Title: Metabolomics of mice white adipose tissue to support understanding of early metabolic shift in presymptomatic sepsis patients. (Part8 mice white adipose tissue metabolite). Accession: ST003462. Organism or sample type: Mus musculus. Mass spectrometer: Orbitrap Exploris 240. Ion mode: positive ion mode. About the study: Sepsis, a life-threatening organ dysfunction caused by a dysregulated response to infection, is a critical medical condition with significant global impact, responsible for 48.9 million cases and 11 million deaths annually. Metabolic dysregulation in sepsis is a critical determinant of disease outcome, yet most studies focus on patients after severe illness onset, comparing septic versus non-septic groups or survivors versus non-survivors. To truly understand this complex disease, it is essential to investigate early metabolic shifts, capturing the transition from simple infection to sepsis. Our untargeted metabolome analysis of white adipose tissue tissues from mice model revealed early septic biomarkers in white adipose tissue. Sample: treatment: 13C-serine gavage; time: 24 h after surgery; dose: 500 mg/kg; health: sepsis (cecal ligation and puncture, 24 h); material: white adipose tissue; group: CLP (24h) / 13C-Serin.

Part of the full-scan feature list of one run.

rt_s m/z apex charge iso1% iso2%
417 733.419 4.2e5 - - -
417 87.044 2.7e5 - - -
417 201.112 2.1e5 - - -
417 416.285 1.3e5 - - -
417 223.094 1.1e5 - - -
417 208.133 1.1e5 - - -
418 379.249 6.8e5 2 36 -
418 227.175 4.4e5 - - -
418 294.179 4.4e5 - - -
418 370.736 3.5e5 2 32 -
418 272.197 3.0e5 - - -
418 702.366 1.7e5 - - -
418 578.374 1.1e5 - - -
418 453.344 3.7e5 - - -
418 115.075 3.5e5 - - -
418 672.977 3.2e5 - - -
418 279.170 3.1e5 - - -
418 182.190 3.1e5 - - -
418 672.776 2.6e5 - - -
418 231.135 2.5e5 - - -
418 933.348 2.3e5 - - -
418 116.986 1.5e5 - - -
418 118.979 1.2e5 - - -
418 215.126 7.4e4 - - -
418 155.154 7.3e4 - - -
419 673.176 3.0e5 - - -
419 673.379 2.7e5 - - -
419 933.466 2.4e5 - - -
419 392.749 2.2e5 - - -
419 933.524 2.2e5 - - -
419 151.075 1.2e5 - - -
420 933.405 2.4e5 - - -
420 933.287 1.8e5 - - -
420 763.097 1.8e5 - - -
420 281.196 1.7e5 - - -
420 114.066 6.1e4 - - -
420 763.249 5.9e5 - - -
420 763.326 5.8e5 - - -
420 826.936 5.6e5 - - -
420 826.769 5.3e5 3 82 -
420 763.480 5.3e5 - - -
420 826.852 5.0e5 - - -
420 826.685 4.9e5 3 111 -
420 763.556 3.7e5 - - -
420 902.109 3.5e5 - - -
420 902.019 3.4e5 - - -
420 763.173 3.1e5 - - -
420 902.200 2.8e5 - - -
420 708.803 2.5e5 - - -
420 708.873 2.5e5 - - -
420 901.745 2.2e5 - - -
420 709.088 1.9e5 - - -
420 803.419 1.2e5 - - -
420 99.080 9.2e4 - - -
420 89.071 7.1e4 - - -
420 476.307 6.6e4 - - -
421 763.403 6.5e5 - - -
421 219.123 5.3e5 - - -
421 299.110 3.8e5 - - -
421 277.128 3.7e5 - - -
421 252.207 3.2e5 - - -
421 195.099 2.9e5 - - -
421 708.946 2.8e5 - - -
421 827.185 2.7e5 - - -
421 763.632 2.4e5 - - -
421 761.023 2.3e5 - - -
421 760.623 2.3e5 - - -
421 294.155 2.1e5 - - -
421 241.105 2.0e5 - - -
421 157.086 1.7e5 - - -
421 709.018 1.3e5 - - -
421 535.345 1.3e5 2 65 -
421 712.794 1.2e5 - - -
421 155.070 1.1e5 - - -
421 140.107 1.1e5 - - -
421 139.075 8.9e4 - - -
421 72.044 8.4e4 - - -
421 520.333 6.5e4 - - -
421 199.126 6.5e4 - - -
422 795.718 6.3e5 - - -
422 795.574 5.8e5 - - -
422 795.861 5.0e5 - - -
422 227.212 4.9e5 - - -
422 795.431 4.0e5 - - -
422 796.004 3.6e5 - - -
422 788.747 2.8e5 3 100 -
422 760.822 2.8e5 - - -
422 796.147 2.6e5 - - -
422 294.215 2.6e5 - - -
422 696.504 2.5e5 - - -
422 789.247 2.3e5 - - -
422 928.002 1.9e5 - - -
422 788.579 1.3e5 - - -
422 97.065 1.3e5 - - -
422 187.133 7.7e4 - - -
422 73.969 6.7e4 - - -
422 203.128 6.3e4 - - -
422 212.176 2.9e5 - - -
422 116.107 2.4e5 - - -
422 696.379 2.0e5 - - -
422 696.254 2.0e5 - - -
422 231.159 1.4e5 - - -
422 474.291 1.3e5 - - -
422 636.091 1.2e5 - - -
422 245.138 1.0e5 - - -
422 120.102 9.2e4 - - -
422 298.877 8.1e4 - - -
422 86.060 6.6e4 - - -
423 276.127 3.2e5 - - -
423 111.117 2.9e5 - - -
423 69.070 2.5e5 - - -
423 249.170 1.5e5 - - -
423 811.730 1.3e5 - - -
423 255.120 1.2e5 - - -
423 271.115 1.1e5 - - -
423 227.022 1.0e5 - - -
423 236.072 8.4e4 - - -
423 166.086 7.5e4 - - -
423 112.039 6.9e4 - - -
424 203.121 6.4e5 1 11 -
424 364.233 5.3e5 - - -
424 617.328 3.5e5 2 66 -
424 158.118 3.1e5 - - -
424 141.091 3.0e5 - - -
424 213.110 2.7e5 - - -
424 741.664 1.5e5 - - -
424 181.084 1.4e5 - - -
424 221.138 1.4e5 - - -
424 228.159 1.3e5 - - -
424 251.126 6.7e4 - - -
424 271.152 6.0e4 - - -
424 453.344 4.0e5 - - -
424 243.122 9.3e4 - - -
424 128.071 8.8e4 - - -
425 347.204 1.9e5 - - -
425 245.100 1.2e5 - - -
425 342.249 1.2e5 - - -
426 769.152 3.3e5 - - -
426 846.265 2.7e5 - - -
426 846.166 2.7e5 - - -
426 769.059 2.4e5 - - -
426 506.830 2.2e5 - - -
426 769.335 1.7e5 - - -
426 769.519 1.7e5 - - -
426 768.969 1.4e5 - - -
426 846.562 1.3e5 - - -
426 199.133 1.0e5 - - -
426 769.243 3.3e5 - - -
426 263.149 3.0e5 - - -
426 702.389 2.2e5 - - -
426 207.099 2.0e5 - - -
426 769.604 1.5e5 - - -
426 770.518 1.5e5 - - -
426 566.428 1.4e5 - - -
426 770.790 1.3e5 - - -
426 819.048 1.2e5 - - -
427 88.021 5.5e5 - - -
427 245.138 4.4e5 - - -
427 285.131 3.6e5 - - -
427 770.609 1.8e5 - - -
427 386.275 1.2e5 - - -
427 939.850 9.9e4 - - -
427 133.086 9.4e4 - - -
428 184.133 3.5e5 - - -
428 306.155 2.5e5 - - -
428 769.424 2.3e5 1 77 -
428 343.136 2.2e5 - - -
428 846.067 2.1e5 - - -
428 845.865 1.8e5 2 101 -
428 859.977 1.4e5 - - -
428 859.724 1.3e5 - - -
428 846.468 1.1e5 - - -
428 845.764 1.1e5 - - -
428 130.963 1.1e5 - - -
428 228.232 8.4e4 - - -
428 280.238 5.8e5 - - -
429 373.090 5.8e5 - - -
429 229.143 5.8e5 - - -
429 366.176 5.5e5 - - -
429 335.134 5.2e5 - - -
429 301.162 4.6e5 - - -
429 845.918 3.2e5 - - -
429 269.136 2.9e5 - - -
429 277.141 2.5e5 - - -
429 765.144 1.3e5 - - -
429 246.170 9.9e4 - - -
429 205.988 9.4e4 - - -
429 287.148 8.4e4 - - -
430 241.141 5.8e5 - - -
430 808.797 2.6e5 - - -
430 186.149 2.5e5 - - -
430 119.085 1.3e5 - - -
430 187.132 1.3e5 - - -
430 382.837 1.3e5 - - -
430 102.128 1.2e5 - - -
430 149.096 1.0e5 - - -
430 98.096 9.4e4 - - -
430 460.780 7.6e4 - - -
430 169.122 6.2e5 - - -
430 321.131 5.3e5 - - -
430 168.138 5.2e5 - - -
430 81.070 4.7e5 - - -
430 173.117 3.6e5 - - -
430 163.075 2.7e5 - - -
430 314.850 2.1e5 - - -
430 149.023 2.1e5 - - -
430 865.469 1.6e5 - - -
430 87.080 1.4e5 - - -
430 72.081 1.3e5 - - -
431 599.380 5.5e5 2 68 -
431 191.104 5.4e5 - - -
431 113.096 3.2e5 - - -
431 322.915 1.2e5 - - -
431 388.254 1.0e5 - - -
431 90.091 8.1e4 - - -
432 647.598 1.9e5 2 116 -
432 75.044 1.3e5 - - -
432 146.081 8.5e4 - - -
432 621.394 5.0e5 2 65 -
432 228.150 3.3e5 - - -
432 111.092 1.7e5 - - -
432 99.080 1.2e5 - - -
433 756.428 6.2e5 - - -
433 117.091 4.2e5 - - -
433 643.406 3.9e5 - - -
433 434.275 3.1e5 - - -
433 945.788 2.1e5 - - -
433 175.133 2.1e5 - - -
433 139.112 1.3e5 - - -
433 197.117 1.2e5 - - -
433 236.072 8.0e4 - - -
433 419.316 7.7e4 - - -
433 255.158 7.4e4 - - -
433 188.128 6.9e4 - - -
434 756.629 6.5e5 - - -
434 756.830 4.8e5 - - -
434 630.692 4.4e5 - - -
434 233.115 3.8e5 - - -
434 630.525 3.3e5 2 57 -
434 207.159 3.2e5 - - -
434 945.533 3.0e5 - - -
434 293.186 2.6e5 - - -
434 757.028 2.6e5 - - -
434 756.227 2.5e5 - - -
434 145.101 2.1e5 - - -
434 215.128 1.6e5 - - -
434 173.961 1.2e5 - - -
434 180.102 1.1e5 - - -
434 255.122 1.1e5 - - -
434 233.175 8.3e4 - - -
434 159.982 8.2e4 - - -
434 144.065 7.9e4 - - -
434 101.060 4.1e5 - - -
434 131.107 1.9e5 - - -
434 257.137 9.8e4 - - -
434 239.126 9.7e4 - - -
434 226.951 9.5e4 - - -
434 136.022 9.3e4 - - -
434 101.096 8.6e4 - - -
435 127.015 5.7e5 - - -
435 121.050 5.0e5 - - -
435 98.984 3.1e5 - - -
435 235.154 2.1e5 - - -
435 181.122 1.4e5 - - -
435 258.133 1.3e5 - - -
435 297.204 7.7e4 - - -
436 225.148 1.2e5 - - -
436 295.211 1.1e5 - - -
436 189.037 6.1e5 - - -
436 791.671 5.7e5 - - -
436 791.921 5.6e5 1 47 -
436 336.165 4.3e5 - - -
436 791.418 3.0e5 - - -
436 193.122 1.9e5 - - -
436 236.907 1.8e5 - - -
436 127.112 1.0e5 - - -
437 133.101 5.9e5 - - -
437 93.070 4.6e5 - - -
437 202.144 3.8e5 - - -
437 167.055 3.1e5 - - -
437 142.123 2.2e5 - - -
437 941.344 2.1e5 - - -
437 354.285 1.4e5 - - -
438 203.128 6.9e5 - - -
438 189.112 6.5e5 - - -
438 223.130 6.4e5 - - -
438 171.102 5.7e5 - - -
438 227.022 5.0e5 - - -
438 183.102 3.7e5 - - -
438 165.127 1.7e5 - - -
438 88.968 1.5e5 - - -
438 842.052 5.3e5 - - -
438 842.255 4.0e5 - - -
439 195.099 6.8e5 - - -
439 83.085 5.9e5 - - -
439 837.310 5.2e5 - - -
439 173.117 5.2e5 - - -
439 792.107 4.6e5 - - -
439 154.123 3.6e5 - - -
440 862.616 3.3e5 - - -
442 155.016 6.0e5 - - -
442 283.031 5.8e5 - - -
442 341.034 5.4e5 - - -
443 186.149 5.5e5 - - -
443 341.244 4.5e5 - - -
443 801.633 2.4e5 - - -
444 147.080 6.6e5 - - -
444 201.149 6.6e5 - - -
444 165.127 5.3e5 - - -
444 113.096 4.5e5 - - -
444 85.065 4.3e5 - - -
445 265.035 5.6e5 - - -
445 165.091 4.0e5 - - -
445 227.022 3.8e5 - - -
445 187.133 3.2e5 - - -
447 761.906 5.9e5 - - -
447 761.741 3.9e5 - - -
447 796.564 3.3e5 - - -
448 301.041 4.6e5 - - -
448 315.057 3.6e5 - - -
448 728.608 3.0e5 - - -
449 934.014 2.8e5 - - -
449 792.425 2.4e5 2 130 -
449 74.060 1.8e5 - - -
449 255.157 5.6e5 - - -
449 195.138 3.3e5 - - -
449 331.209 2.8e5 - - -
449 211.133 2.0e5 - - -
450 775.435 5.0e5 - - -
450 167.107 4.7e5 - - -
450 213.149 2.5e5 - - -
451 181.122 2.0e5 - - -
452 233.117 5.7e5 - - -
452 293.196 5.2e5 - - -
452 101.060 2.9e5 - - -
452 304.175 2.0e5 - - -
453 100.076 2.2e5 - - -
453 223.169 2.2e5 - - -
455 109.065 5.8e5 - - -
455 283.030 1.9e5 - - -
455 821.853 3.4e5 - - -
455 215.164 2.9e5 - - -
455 264.873 2.3e5 - - -
455 88.968 1.8e5 - - -
456 329.159 4.4e5 - - -
456 227.127 2.9e5 - - -
456 179.143 2.8e5 - - -
457 247.130 5.5e5 - - -
457 395.252 3.6e5 - - -
457 439.278 6.8e5 - - -
457 238.179 4.4e5 - - -
457 417.265 4.2e5 - - -
457 225.110 3.9e5 - - -
457 217.143 3.2e5 - - -
457 198.185 2.5e5 - - -
457 99.044 2.0e5 - - -
459 193.120 3.6e5 - - -
459 183.078 1.6e5 - - -
459 549.343 6.4e5 2 58 -
459 820.053 6.3e5 - - -
459 123.080 2.2e5 - - -
459 229.143 1.7e5 - - -
460 205.122 6.8e5 - - -
460 241.141 6.8e5 - - -
460 820.253 6.0e5 - - -
460 819.653 4.6e5 - - -
460 209.115 3.1e5 - - -
460 137.096 2.8e5 - - -
460 311.183 2.7e5 - - -
460 271.190 2.6e5 - - -
460 308.900 1.6e5 - - -
461 315.134 6.9e5 - - -
461 186.149 6.2e5 - - -
461 337.116 5.9e5 - - -
461 187.133 4.2e5 - - -
461 201.148 3.8e5 - - -
461 240.196 2.7e5 - - -
461 812.444 2.8e5 - - -
461 153.127 2.4e5 - - -
461 536.406 2.0e5 - - -
462 239.128 3.0e5 - - -
462 357.049 2.8e5 - - -
462 381.298 2.2e5 - - -
462 382.837 2.2e5 - - -
462 123.117 2.1e5 - - -
462 353.266 1.9e5 - - -
462 226.141 1.7e5 - - -
463 90.977 3.5e5 - - -
463 372.244 1.6e5 - - -
463 273.110 3.4e5 - - -
463 235.169 3.2e5 - - -
463 183.138 2.5e5 - - -
463 227.164 2.0e5 - - -
464 297.046 5.6e5 - - -
464 200.164 5.0e5 - - -
464 267.195 4.7e5 - - -
464 256.191 3.5e5 - - -
464 259.190 2.8e5 - - -
465 300.061 5.5e5 - - -
465 304.176 5.3e5 - - -
